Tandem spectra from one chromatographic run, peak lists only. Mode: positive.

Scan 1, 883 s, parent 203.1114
peak_mz, Abundance
57.072, 16
58.067, 6
69.072, 3
71.088, 2
81.072, 3
83.088, 2
95.088, 4
105.072, 2
107.051, 100
108.055, 8
109.103, 3
119.088, 3
121.067, 2
121.104, 2
137.062, 2
149.063, 28
150.066, 3
161.099, 3
167.073, 8
175.019, 17
193.126, 19
194.129, 2

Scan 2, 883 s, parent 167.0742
peak_mz, Abundance
55.056, 1
57.072, 10
58.067, 3
67.056, 2
69.072, 3
71.088, 2
81.072, 3
83.088, 2
95.088, 3
98.978, 6
105.072, 2
107.051, 100
108.055, 8
109.103, 3
119.088, 3
121.067, 2
121.104, 2
123.119, 1
149.062, 24
150.066, 2
161.099, 6
167.073, 6

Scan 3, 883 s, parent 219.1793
peak_mz, Abundance
57.072, 31
58.067, 11
69.072, 4
71.088, 3
81.072, 5
83.088, 4
89.062, 3
95.088, 6
105.072, 4
107.051, 100
108.055, 8
109.103, 4
119.088, 6
137.062, 5
149.063, 40
150.066, 4
161.099, 4
167.073, 15
175.019, 28
193.126, 48
194.129, 6
219.178, 11

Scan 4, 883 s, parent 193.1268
peak_mz, Abundance
57.072, 17
58.067, 5
69.072, 4
81.072, 5
83.088, 3
95.088, 5
98.978, 5
105.072, 3
107.052, 100
108.055, 8
109.104, 4
119.088, 5
121.067, 2
121.104, 3
123.119, 2
137.062, 2
149.063, 26
150.066, 2
161.099, 8
167.074, 8
175.019, 20
193.126, 28

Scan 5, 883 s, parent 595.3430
peak_mz, Abundance
57.072, 5
70.067, 11
87.047, 17
89.062, 100
105.073, 73
106.076, 6
119.052, 5
121.068, 68
122.071, 5
131.073, 7
131.089, 10
133.089, 68
147.084, 13
149.099, 6
165.095, 10
175.019, 10
177.116, 20
223.117, 5
225.132, 6
231.083, 9
269.159, 16
335.160, 15

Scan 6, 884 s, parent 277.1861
peak_mz, Abundance
57.072, 40
81.072, 3
89.062, 4
95.088, 4
105.072, 4
107.052, 20
109.104, 3
119.088, 7
133.089, 4
137.063, 12
149.063, 15
161.099, 3
167.074, 13
175.019, 16
193.126, 74
194.130, 10
231.083, 9
235.174, 8
240.237, 4
249.190, 100
250.193, 18
277.185, 8

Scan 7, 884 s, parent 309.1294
peak_mz, Abundance
57.072, 100
81.072, 26
89.062, 45
95.088, 30
105.072, 37
107.052, 98
109.104, 20
111.047, 18
119.088, 59
133.089, 46
149.063, 65
161.099, 20
167.074, 42
175.019, 96
177.116, 20
231.083, 43
235.174, 25
240.237, 31
249.190, 18
277.185, 37
301.183, 41
303.223, 17

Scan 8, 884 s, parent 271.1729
peak_mz, Abundance
57.072, 40
58.067, 7
81.072, 4
89.062, 4
95.088, 5
105.072, 4
107.052, 30
109.104, 3
111.047, 3
119.088, 7
133.089, 3
137.062, 16
149.063, 10
175.019, 23
193.126, 81
194.129, 11
230.252, 5
231.082, 8
235.174, 6
240.237, 4
249.189, 100
250.193, 18

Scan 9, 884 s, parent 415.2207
peak_mz, Abundance
57.072, 16
69.047, 14
70.067, 11
87.047, 19
89.062, 100
95.088, 8
105.073, 62
119.089, 69
121.068, 42
131.073, 10
131.089, 8
133.089, 87
147.084, 9
165.095, 12
175.020, 8
175.101, 7
177.116, 31
230.253, 8
231.083, 20
249.190, 11
269.160, 19
335.160, 14

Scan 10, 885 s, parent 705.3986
peak_mz, Abundance
70.067, 16
86.099, 5
87.047, 19
89.062, 100
105.073, 83
106.076, 7
119.052, 5
121.068, 72
122.071, 6
131.073, 6
131.089, 10
133.089, 57
147.084, 13
149.100, 6
165.095, 8
177.116, 16
223.117, 5
225.133, 6
269.160, 13
335.159, 4
661.369, 5
705.397, 9

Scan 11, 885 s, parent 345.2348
peak_mz, Abundance
57.072, 58
69.047, 28
81.072, 33
89.062, 97
95.088, 39
105.073, 73
107.052, 42
109.104, 28
111.047, 36
119.088, 80
121.068, 34
133.089, 100
167.023, 41
169.038, 38
175.019, 39
177.116, 42
185.034, 45
231.083, 51
237.139, 42
240.237, 42
249.190, 32
321.234, 30

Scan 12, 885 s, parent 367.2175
peak_mz, Abundance
57.072, 34
69.047, 24
81.072, 22
87.047, 20
89.062, 98
95.019, 23
95.088, 26
105.073, 72
111.047, 20
119.088, 70
121.068, 35
133.089, 100
167.023, 26
169.039, 22
175.019, 22
177.116, 38
185.034, 27
231.083, 35
237.139, 24
240.237, 33
249.190, 26
269.159, 20

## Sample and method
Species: Buttiauxella noackiae
MS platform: Q Exactive
Preparation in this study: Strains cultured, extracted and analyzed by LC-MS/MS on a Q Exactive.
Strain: NSW 11
Project: Tiny Earth JGI strains Batch 1
Tags: Tiny Earth, JGI, Antibiotic Discovery
